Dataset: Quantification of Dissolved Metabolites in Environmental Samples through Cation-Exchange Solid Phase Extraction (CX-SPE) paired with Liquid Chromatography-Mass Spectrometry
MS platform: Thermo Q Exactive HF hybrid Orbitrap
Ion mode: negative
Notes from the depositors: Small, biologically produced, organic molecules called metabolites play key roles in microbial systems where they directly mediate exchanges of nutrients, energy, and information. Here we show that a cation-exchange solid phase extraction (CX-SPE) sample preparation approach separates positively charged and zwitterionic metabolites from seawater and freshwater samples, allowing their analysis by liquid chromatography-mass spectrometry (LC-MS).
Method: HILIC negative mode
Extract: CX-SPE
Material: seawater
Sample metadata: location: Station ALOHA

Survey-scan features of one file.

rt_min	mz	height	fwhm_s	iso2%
2.19	213.023	1.3e6	5	-
2.19	173.118	6.8e5	7	-
2.21	149.024	2.2e6	5	-
2.21	167.997	1.1e6	5	-
2.22	159.045	2.4e6	6	3
2.22	221.046	1.7e6	6	-
2.24	91.021	1.1e6	4	-
2.25	153.981	3.3e6	9	4
2.25	225.161	2.4e6	7	-
2.25	256.029	1.2e6	6	-
2.25	137.076	1.0e6	3	-
2.25	167.087	6.3e5	4	-
2.25	243.034	4.7e5	5	-
2.25	136.070	4.5e5	5	-
2.27	101.060	1.7e6	5	-
2.27	159.102	1.4e6	4	-
2.27	143.071	8.9e5	5	-
2.27	128.083	7.4e5	4	-
2.27	145.086	6.2e5	4	-
2.27	264.088	4.9e5	6	-
2.27	164.071	4.7e5	5	-
2.28	121.029	8.0e6	8	-
2.28	168.030	6.6e6	14	-
2.28	243.161	5.4e5	5	-
2.28	196.055	5.3e5	5	-
2.28	129.055	5.0e5	6	-
2.32	186.113	5.4e5	6	-
2.41	238.072	1.4e6	9	-
2.42	65.013	1.3e6	5	-
2.45	61.987	2.3e6	18	-
2.47	139.006	4.5e5	78	-
2.53	167.997	3.1e6	21	2
2.55	106.040	1.6e7	4	1
2.55	107.035	2.5e6	4	-
2.55	109.040	2.1e6	4	-
2.55	91.029	1.8e6	4	-
2.55	132.056	1.5e6	4	-
2.55	92.024	1.2e6	4	-
2.55	82.040	1.1e6	4	-
2.55	120.056	1.1e6	4	-
